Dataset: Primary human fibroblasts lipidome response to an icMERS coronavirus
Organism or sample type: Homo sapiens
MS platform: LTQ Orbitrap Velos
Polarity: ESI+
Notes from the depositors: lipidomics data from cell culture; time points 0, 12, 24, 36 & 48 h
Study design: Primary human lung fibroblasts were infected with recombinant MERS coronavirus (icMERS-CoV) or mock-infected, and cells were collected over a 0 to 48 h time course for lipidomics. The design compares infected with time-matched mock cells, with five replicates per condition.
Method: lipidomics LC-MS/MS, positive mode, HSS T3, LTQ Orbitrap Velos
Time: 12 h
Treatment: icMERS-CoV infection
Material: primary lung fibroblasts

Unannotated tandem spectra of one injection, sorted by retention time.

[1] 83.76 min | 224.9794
# mass, RelativeIntensity
105.033, 1
108.904, 1
138.001, 4
162.001, 2
164.922, 1
166.958, 12
166.979, 1
179.027, 6
180.012, 1
183.114, 2
184.969, 1
196.967, 1
197.038, 1
207.975, 1
224.979, 100

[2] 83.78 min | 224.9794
# mass, RelativeIntensity
99.019, 8
124.126, 6
141.118, 8
165.048, 18
166.151, 5
167.134, 10
179.159, 98
183.229, 7
184.046, 20
189.164, 9
197.212, 15
198.073, 4
207.171, 100
208.199, 12

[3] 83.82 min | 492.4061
# mass, RelativeIntensity
220.189, 16
270.292, 18
284.974, 26
325.204, 20
387.371, 12
391.409, 12
397.479, 14
407.224, 11
419.384, 14
432.259, 49
433.217, 18
434.324, 13
447.467, 100
450.370, 14
464.668, 20
474.473, 80
475.497, 17
484.213, 21

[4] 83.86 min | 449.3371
# mass, RelativeIntensity
85.118, 23
141.143, 55
142.114, 60
143.161, 12
149.000, 7
289.249, 21
290.163, 40
291.224, 54
308.285, 19
309.279, 15
332.299, 9
389.382, 31
391.210, 46
419.447, 8
431.379, 100
432.347, 12
433.254, 8
440.525, 11

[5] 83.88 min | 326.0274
# mass, RelativeIntensity
158.113, 7
181.160, 4
194.168, 8
200.103, 5
208.086, 6
233.284, 4
252.162, 5
265.063, 6
265.977, 100
267.140, 33
268.089, 7
279.247, 5
280.343, 10
281.187, 5
284.188, 7
307.313, 5
308.232, 66
309.212, 26

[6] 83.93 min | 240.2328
# mass, RelativeIntensity
100.114, 14
142.027, 6
152.045, 5
155.092, 7
163.945, 11
170.174, 4
179.003, 4
180.014, 43
180.968, 100
181.964, 56
183.159, 6
198.129, 8
198.985, 10
207.063, 5
212.067, 7
222.138, 47
223.152, 36

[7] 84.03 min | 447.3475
# mass, RelativeIntensity
85.043, 22
99.041, 18
141.038, 78
148.952, 8
289.092, 100
307.178, 31

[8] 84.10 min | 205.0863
# mass, RelativeIntensity
97.126, 20
107.966, 18
140.838, 20
162.943, 29
162.996, 100
168.828, 21
205.088, 90

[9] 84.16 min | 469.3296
# mass, RelativeIntensity
313.379, 5
315.195, 4
327.342, 5
329.168, 100
330.224, 10
337.393, 5
378.190, 7
384.129, 10
409.201, 45
410.181, 27
411.235, 20
412.126, 6
423.289, 7
427.434, 4
433.394, 14
439.266, 16
450.841, 23
460.803, 12

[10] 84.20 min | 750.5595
# mass, RelativeIntensity
184.055, 51
185.024, 13
364.303, 36
387.347, 34
390.375, 60
392.412, 18
465.790, 11
479.419, 12
511.929, 12
626.756, 100
655.154, 13
664.694, 12
665.448, 16
704.391, 12
707.424, 17
708.505, 19
732.682, 83
733.973, 21

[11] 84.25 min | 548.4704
# mass, RelativeIntensity
305.064, 14
306.255, 10
436.315, 8
463.396, 8
471.493, 12
475.329, 100
485.297, 8
488.486, 8
489.380, 24
490.373, 12
491.453, 6
502.749, 7
503.493, 6
512.686, 9
530.564, 59
531.401, 49
539.749, 35
540.664, 17

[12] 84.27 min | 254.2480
# mass, RelativeIntensity
100.109, 26
120.064, 9
123.032, 15
136.176, 10
164.154, 13
176.154, 9
180.167, 15
183.211, 11
194.171, 49
196.236, 44
201.243, 8
208.172, 15
212.138, 37
219.034, 9
225.868, 26
227.182, 18
236.219, 100
237.213, 63

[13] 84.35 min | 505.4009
# mass, RelativeIntensity
179.118, 10
261.198, 5
369.183, 6
420.294, 9
423.258, 7
428.400, 9
429.298, 8
431.314, 9
445.360, 30
446.171, 10
447.340, 14
448.459, 8
460.489, 9
461.444, 19
463.708, 10
487.455, 100
488.477, 31
496.959, 15

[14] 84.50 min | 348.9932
# mass, RelativeIntensity
167.188, 9
177.228, 8
189.195, 7
237.228, 8
247.125, 14
252.257, 13
261.159, 10
291.232, 22
293.128, 12
303.319, 8
306.211, 9
308.287, 8
313.055, 19
317.285, 11
331.338, 100
332.231, 18
340.228, 23
341.092, 12

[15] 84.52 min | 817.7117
# mass, RelativeIntensity
184.012, 100
185.148, 34
476.824, 5
575.781, 6
687.576, 4
743.764, 4
757.745, 9
759.887, 5
799.811, 48
800.783, 19

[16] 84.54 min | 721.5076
# mass, RelativeIntensity
183.978, 99
309.252, 20
450.356, 26
493.440, 28
575.681, 35
583.423, 30
631.389, 29
636.702, 36
639.773, 19
660.821, 34
661.796, 81
663.949, 19
679.708, 23
685.545, 19
702.579, 39
703.798, 100
704.747, 76
705.651, 41

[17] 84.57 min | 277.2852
# mass, RelativeIntensity
132.075, 35
146.089, 100
146.823, 5
219.023, 11
221.145, 4
235.106, 10
249.158, 5
259.291, 17
260.218, 4

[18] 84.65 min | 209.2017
# mass, RelativeIntensity
95.089, 9
121.087, 6
134.998, 7
138.073, 7
139.087, 6
149.046, 28
153.142, 6
163.186, 14
167.087, 14
167.986, 14
173.131, 11
191.185, 100
192.061, 24
193.029, 7

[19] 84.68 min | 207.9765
# mass, RelativeIntensity
101.134, 1
119.993, 1
129.010, 1
148.113, 1
148.926, 1
166.087, 3
166.159, 1
189.018, 1
190.123, 2
190.160, 2
207.977, 100

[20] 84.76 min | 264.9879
# mass, RelativeIntensity
221.993, 8
222.977, 100
223.979, 64
224.979, 25
264.988, 70

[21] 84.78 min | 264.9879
# mass, RelativeIntensity
111.115, 7
132.078, 96
133.006, 100
134.148, 8
137.094, 15
151.075, 7
177.121, 8
181.024, 18
183.223, 8
192.811, 9
205.064, 13
207.076, 9
221.236, 9
222.148, 10
223.150, 13
237.260, 10
246.154, 13
247.187, 65

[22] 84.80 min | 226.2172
# mass, RelativeIntensity
72.059, 28
94.058, 7
101.066, 6
111.123, 5
140.169, 6
142.086, 8
150.135, 7
155.153, 10
166.171, 89
167.197, 47
171.097, 10
180.905, 28
183.148, 5
184.203, 8
184.951, 12
191.235, 9
193.135, 4
208.177, 100

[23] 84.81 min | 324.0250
# mass, RelativeIntensity
222.977, 20
264.004, 44
264.988, 100

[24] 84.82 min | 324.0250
# mass, RelativeIntensity
123.123, 8
139.021, 11
178.175, 9
179.073, 18
180.057, 36
181.050, 10
227.232, 11
235.114, 8
239.291, 15
248.177, 10
250.990, 11
264.061, 74
265.058, 75
266.101, 15
277.199, 11
279.273, 8
282.213, 10
306.319, 100

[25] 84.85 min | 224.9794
# mass, RelativeIntensity
105.034, 1
138.001, 4
162.001, 2
164.923, 1
166.958, 12
166.980, 1
179.027, 6
180.011, 1
183.113, 2
184.969, 1
196.967, 1
197.039, 1
207.975, 1
224.979, 100

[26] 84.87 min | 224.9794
# mass, RelativeIntensity
123.091, 7
125.028, 4
140.177, 5
148.137, 4
155.116, 10
165.145, 34
167.109, 8
179.064, 95
183.231, 12
184.008, 12
197.135, 21
207.251, 100
208.209, 5

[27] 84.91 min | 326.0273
# mass, RelativeIntensity
126.914, 5
133.150, 5
181.111, 5
251.121, 10
264.863, 12
265.956, 100
266.919, 29
268.074, 13
270.129, 10
280.277, 6
283.221, 8
284.111, 8
285.301, 4
291.306, 4
307.273, 11
308.236, 44
309.248, 18

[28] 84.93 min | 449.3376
# mass, RelativeIntensity
100.117, 11
141.098, 51
142.121, 47
143.032, 19
179.099, 15
290.267, 65
291.250, 43
307.278, 12
308.319, 10
309.326, 27
389.170, 41
390.382, 12
391.299, 45
393.289, 12
431.431, 100
432.355, 24
433.405, 14
440.969, 17

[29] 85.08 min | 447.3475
# mass, RelativeIntensity
85.080, 24
99.089, 19
141.080, 81
148.955, 7
289.140, 100
307.206, 35

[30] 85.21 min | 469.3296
# mass, RelativeIntensity
171.038, 8
197.118, 5
269.136, 5
281.273, 6
329.209, 88
381.337, 14
385.217, 7
395.315, 7
409.341, 41
410.336, 20
411.330, 22
423.361, 8
427.496, 7
433.473, 6
450.358, 14
451.433, 100
452.491, 89
460.441, 9

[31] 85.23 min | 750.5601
# mass, RelativeIntensity
158.874, 6
184.074, 100
185.077, 31
186.078, 9
263.857, 7
302.941, 5
449.531, 7
614.110, 6
626.585, 14
652.711, 6
694.088, 6

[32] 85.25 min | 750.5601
# mass, RelativeIntensity
184.058, 47
364.354, 25
390.446, 78
451.344, 14
479.572, 14
577.695, 17
582.990, 16
586.569, 14
626.674, 100
648.859, 13
665.695, 13
690.539, 64
692.588, 15
708.455, 17
714.774, 16
732.539, 80
733.856, 27
745.501, 17

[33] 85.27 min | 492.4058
# mass, RelativeIntensity
236.096, 9
270.309, 30
319.256, 10
338.308, 12
378.238, 9
404.284, 20
418.326, 10
429.254, 12
432.209, 31
433.372, 23
434.245, 30
446.760, 13
447.475, 62
449.863, 19
474.342, 100
475.370, 74
476.394, 15
483.517, 41

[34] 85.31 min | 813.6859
# mass, RelativeIntensity
183.969, 100
753.737, 8
754.646, 17
755.628, 13
795.856, 27

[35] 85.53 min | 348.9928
# mass, RelativeIntensity
95.085, 31
98.065, 34
104.105, 32
115.081, 32
120.140, 35
138.000, 54
138.068, 39
179.026, 37
184.790, 39
254.307, 38
287.005, 37
288.895, 41
288.982, 100
313.304, 36

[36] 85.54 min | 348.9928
# mass, RelativeIntensity
98.995, 19
127.090, 10
195.136, 27
210.118, 15
231.088, 12
233.146, 24
289.215, 12
291.333, 30
292.358, 12
303.365, 11
305.160, 39
306.207, 10
307.288, 16
313.357, 13
330.323, 12
331.382, 100
332.369, 16
340.334, 18

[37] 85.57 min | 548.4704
# mass, RelativeIntensity
305.272, 10
306.290, 15
323.261, 8
354.252, 6
419.444, 13
454.278, 6
461.319, 7
463.391, 5
471.436, 5
475.465, 100
488.137, 13
489.263, 35
490.518, 19
491.392, 9
512.546, 9
530.480, 44
531.435, 57
540.074, 45

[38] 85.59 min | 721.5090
# mass, RelativeIntensity
184.036, 73
465.506, 11
589.602, 11
598.782, 13
617.282, 13
631.206, 10
634.891, 10
637.328, 19
661.637, 31
662.851, 24
669.714, 11
671.227, 18
676.562, 16
677.814, 9
678.953, 18
686.824, 10
703.834, 100
704.779, 11

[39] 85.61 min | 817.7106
# mass, RelativeIntensity
183.996, 100
185.019, 28
799.766, 23

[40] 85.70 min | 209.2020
# mass, RelativeIntensity
71.002, 5
98.098, 6
108.973, 12
123.004, 15
137.034, 6
149.057, 46
151.006, 6
163.175, 7
165.206, 9
167.042, 28
168.020, 13
177.177, 8
181.079, 18
182.213, 9
191.072, 100

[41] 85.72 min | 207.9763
# mass, RelativeIntensity
166.087, 2
190.123, 2
190.158, 3
199.988, 1
207.977, 100

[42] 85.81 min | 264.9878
# mass, RelativeIntensity
221.993, 8
222.977, 100
223.979, 69
224.979, 27
264.987, 70

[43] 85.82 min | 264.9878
# mass, RelativeIntensity
95.056, 7
132.063, 77
133.073, 100
134.165, 33
137.102, 9
151.114, 15
180.995, 14
195.085, 6
205.116, 21
207.133, 15
219.191, 27
222.177, 7
223.159, 15
229.290, 8
237.109, 7
246.291, 8
247.239, 78
248.284, 9

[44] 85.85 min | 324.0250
# mass, RelativeIntensity
222.977, 19
264.004, 44
264.988, 100

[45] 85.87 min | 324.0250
# mass, RelativeIntensity
179.033, 12
179.995, 11
198.015, 7
210.154, 7
239.143, 7
247.252, 7
250.156, 7
264.023, 37
265.102, 35
266.179, 20
268.234, 17
279.264, 10
282.083, 17
282.746, 9
288.290, 9
305.159, 35
306.279, 100
307.321, 26

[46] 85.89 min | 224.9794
# mass, RelativeIntensity
105.033, 1
138.001, 4
162.001, 2
164.923, 1
166.958, 14
166.980, 1
179.028, 5
183.113, 2
184.969, 1
196.967, 1
197.038, 1
207.975, 1
224.979, 100

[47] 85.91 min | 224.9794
# mass, RelativeIntensity
115.096, 4
123.103, 6
138.135, 5
139.180, 4
165.194, 19
168.116, 13
178.994, 100
182.174, 17
184.003, 36
189.229, 6
196.215, 7
197.172, 24
207.128, 99
208.110, 26

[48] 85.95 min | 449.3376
# mass, RelativeIntensity
100.121, 12
141.101, 60
142.168, 46
162.001, 10
289.307, 39
290.207, 42
291.160, 32
307.267, 12
308.263, 15
309.228, 26
387.348, 15
389.271, 29
390.465, 12
391.263, 37
403.404, 10
413.421, 12
431.413, 100
432.361, 22

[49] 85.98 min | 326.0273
# mass, RelativeIntensity
183.082, 4
209.118, 7
212.168, 5
239.861, 5
241.291, 4
249.266, 5
266.000, 100
267.003, 29
268.291, 7
281.209, 4
284.142, 10
290.249, 8
291.337, 5
294.299, 6
296.959, 6
307.383, 12
308.224, 61
309.308, 12

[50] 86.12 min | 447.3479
# mass, RelativeIntensity
85.033, 21
99.041, 16
141.042, 75
148.966, 7
289.106, 100
307.120, 35

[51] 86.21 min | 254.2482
# mass, RelativeIntensity
86.050, 7
108.118, 5
138.098, 10
144.008, 8
153.175, 17
164.005, 8
167.110, 5
170.170, 8
172.999, 10
179.091, 7
186.955, 6
194.195, 10
198.198, 5
210.224, 6
211.224, 6
212.108, 17
236.178, 100
237.157, 19

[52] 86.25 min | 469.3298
# mass, RelativeIntensity
281.266, 4
329.190, 100
330.290, 9
337.296, 7
382.238, 5
384.209, 4
385.304, 5
409.167, 37
410.205, 19
411.308, 15
423.354, 5
427.389, 5
433.442, 10
450.430, 6
451.446, 62
452.397, 60
453.293, 5
460.663, 14

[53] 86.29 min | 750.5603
# mass, RelativeIntensity
184.003, 21
364.320, 32
365.178, 14
390.344, 65
392.379, 22
458.464, 14
493.426, 13
507.696, 14
626.662, 100
652.691, 30
665.397, 16
690.359, 44
692.604, 21
714.865, 21
715.631, 32
732.096, 24
732.770, 70
733.796, 17

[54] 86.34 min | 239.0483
# mass, RelativeIntensity
111.099, 4
124.129, 4
125.144, 8
133.056, 24
138.922, 7
163.180, 5
178.204, 5
179.038, 100
180.174, 5
181.205, 11
196.202, 14
197.162, 25
203.160, 12
211.148, 8
221.222, 65
222.215, 10

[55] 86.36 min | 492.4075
# mass, RelativeIntensity
270.219, 52
298.183, 10
334.299, 8
376.392, 9
404.971, 26
407.227, 20
432.183, 57
433.292, 25
434.261, 42
447.373, 100
448.149, 17
450.395, 14
456.298, 9
457.130, 8
462.419, 11
473.784, 16
475.490, 85
484.323, 28

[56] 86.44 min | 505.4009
# mass, RelativeIntensity
315.318, 5
361.414, 6
417.271, 9
425.271, 5
427.459, 5
431.470, 13
445.390, 44
447.379, 20
459.549, 6
461.331, 10
463.773, 9
475.792, 15
486.944, 17
487.577, 100
488.477, 36
494.184, 7
496.462, 5
497.145, 13

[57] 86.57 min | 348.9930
# mass, RelativeIntensity
90.996, 29
91.012, 26
110.882, 30
112.017, 27
121.942, 32
129.169, 36
155.903, 28
167.078, 27
288.985, 100
290.296, 29
329.983, 30
336.085, 32

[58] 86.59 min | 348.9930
# mass, RelativeIntensity
149.032, 7
166.937, 10
179.058, 10
195.189, 17
217.882, 11
220.186, 8
247.165, 15
275.193, 13
289.129, 13
290.285, 8
291.180, 17
306.346, 7
307.058, 14
314.210, 15
328.123, 7
331.350, 100
332.124, 6
340.324, 8

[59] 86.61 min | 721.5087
# mass, RelativeIntensity
183.982, 36
380.027, 10
381.320, 12
554.887, 13
606.649, 14
612.500, 11
623.814, 14
637.188, 20
639.639, 9
661.703, 40
662.836, 11
663.729, 11
673.561, 10
678.442, 9
686.092, 13
703.539, 100
704.692, 19
705.562, 10

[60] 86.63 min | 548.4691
# mass, RelativeIntensity
264.249, 8
306.153, 10
417.377, 15
419.504, 8
423.272, 12
462.712, 7
463.343, 8
474.233, 10
475.521, 100
488.440, 8
489.396, 32
490.558, 15
512.511, 8
529.984, 13
530.622, 63
531.445, 62
539.408, 16
540.049, 16

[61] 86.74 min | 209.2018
# mass, RelativeIntensity
69.096, 4
139.150, 9
149.117, 18
151.124, 11
153.087, 20
163.210, 18
167.091, 21
181.103, 24
182.217, 17
190.187, 8
191.167, 100
192.166, 6

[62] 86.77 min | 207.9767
# mass, RelativeIntensity
95.941, 1
141.903, 1
151.125, 1
159.015, 1
166.087, 3
190.087, 1
190.123, 2
190.160, 3
207.977, 100

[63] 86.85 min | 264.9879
# mass, RelativeIntensity
221.993, 8
222.977, 100
223.979, 66
224.979, 26
264.988, 73

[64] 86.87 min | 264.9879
# mass, RelativeIntensity
95.087, 7
132.032, 82
133.085, 60
134.101, 12
139.068, 5
163.129, 4
177.011, 5
189.110, 4
191.165, 5
205.020, 19
207.030, 10
209.245, 7
221.195, 5
229.149, 10
237.102, 7
247.150, 100

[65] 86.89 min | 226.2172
# mass, RelativeIntensity
140.844, 8
149.970, 8
151.062, 13
156.002, 7
166.075, 100
167.211, 47
168.089, 16
179.013, 7
180.029, 11
181.052, 35
184.082, 8
184.950, 8
186.016, 9
193.184, 8
198.160, 10
199.231, 7
208.177, 100
209.165, 11

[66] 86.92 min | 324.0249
# mass, RelativeIntensity
222.977, 43
264.004, 40
264.988, 100

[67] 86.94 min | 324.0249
# mass, RelativeIntensity
123.143, 14
176.069, 10
178.960, 37
179.960, 13
226.272, 10
263.141, 13
264.036, 100
265.105, 25
268.202, 12
278.037, 22
279.200, 16
280.240, 17
282.123, 19
288.109, 15
289.228, 13
305.276, 63
306.269, 88
307.161, 46

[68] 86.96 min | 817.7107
# mass, RelativeIntensity
183.984, 100
185.058, 14
186.065, 4
686.658, 6
757.785, 8
759.751, 4
799.742, 29
800.671, 11

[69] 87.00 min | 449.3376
# mass, RelativeIntensity
85.099, 19
86.020, 10
99.033, 25
141.036, 57
142.046, 43
143.143, 19
179.056, 11
289.182, 22
290.193, 61
291.156, 100
308.184, 20
309.204, 22
389.336, 15
391.223, 27
407.312, 13
413.483, 13
431.393, 97
432.336, 16

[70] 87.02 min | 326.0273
# mass, RelativeIntensity
135.027, 5
265.999, 100
267.077, 15
268.330, 9
290.347, 4
298.289, 4
309.319, 14

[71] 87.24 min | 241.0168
# mass, RelativeIntensity
153.136, 6
180.091, 7
181.006, 97
181.928, 100
183.149, 17
195.147, 5
199.119, 9
200.077, 5
205.050, 4
222.202, 6
223.190, 74

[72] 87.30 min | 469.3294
# mass, RelativeIntensity
170.996, 7
253.164, 6
329.160, 100
330.206, 16
337.245, 10
338.206, 6
409.323, 46
410.071, 8
411.350, 12
412.243, 5
433.852, 9
439.776, 7
450.415, 13
451.390, 60
452.465, 65
460.260, 6
460.876, 7
461.565, 6

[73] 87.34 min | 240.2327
# mass, RelativeIntensity
123.125, 5
141.065, 5
179.217, 12
180.052, 41
181.011, 100
181.947, 64
182.992, 9
194.214, 6
195.069, 5
196.153, 14
198.166, 6
199.076, 9
199.954, 4
204.146, 6
207.229, 4
212.230, 9
222.154, 44
223.026, 13

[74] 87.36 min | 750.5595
# mass, RelativeIntensity
184.126, 55
364.381, 35
390.428, 82
541.476, 18
575.468, 16
609.607, 20
626.733, 100
627.841, 17
652.831, 15
663.698, 52
674.788, 20
691.115, 19
693.000, 24
701.251, 14
707.610, 30
720.463, 22
721.700, 22
732.757, 61
